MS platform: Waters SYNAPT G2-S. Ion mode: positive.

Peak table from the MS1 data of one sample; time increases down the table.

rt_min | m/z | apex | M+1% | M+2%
5.43 | 794.004 | 9.4e2 | - | -
5.43 | 710.472 | 8.2e2 | - | -
5.43 | 717.045 | 7.7e2 | - | -
5.43 | 108.011 | 5.8e2 | - | -
5.43 | 833.480 | 5.7e2 | - | -
5.43 | 842.496 | 5.4e2 | - | -
5.44 | 767.963 | 1.9e3 | - | -
5.44 | 203.052 | 1.7e3 | - | -
5.44 | 256.067 | 1.2e3 | - | -
5.46 | 292.959 | 2.6e3 | - | -
5.46 | 309.055 | 1.9e3 | - | -
5.46 | 263.073 | 1.7e3 | - | -
5.46 | 181.008 | 1.4e3 | - | -
5.46 | 349.036 | 1.1e3 | - | -
5.46 | 316.041 | 8.5e2 | - | -
5.46 | 345.014 | 6.8e2 | - | -
5.46 | 202.056 | 6.3e2 | - | -
5.46 | 448.998 | 6.2e2 | - | -
5.46 | 379.120 | 6.1e2 | - | -
5.48 | 195.024 | 2.7e3 | - | -
5.48 | 226.143 | 2.3e3 | - | -
5.48 | 177.014 | 7.8e2 | - | -
5.48 | 253.048 | 7.3e2 | - | -
5.48 | 212.102 | 6.0e2 | - | -
5.48 | 270.131 | 5.7e2 | - | -
5.48 | 162.998 | 5.2e2 | - | -
5.50 | 271.060 | 2.5e3 | 18 | -
5.50 | 242.051 | 2.3e3 | - | -
5.50 | 251.137 | 1.5e3 | - | -
5.50 | 333.018 | 1.2e3 | - | -
5.50 | 150.055 | 1.0e3 | - | -
5.50 | 444.163 | 9.7e2 | - | -
5.50 | 144.928 | 8.8e2 | - | -
5.50 | 370.051 | 6.8e2 | - | -
5.50 | 136.941 | 5.9e2 | - | -
5.50 | 248.098 | 5.8e2 | - | -
5.50 | 447.090 | 5.3e2 | - | -
5.51 | 166.084 | 1.1e3 | - | -
5.51 | 110.071 | 1.1e3 | - | -
5.51 | 144.048 | 1.1e3 | - | -
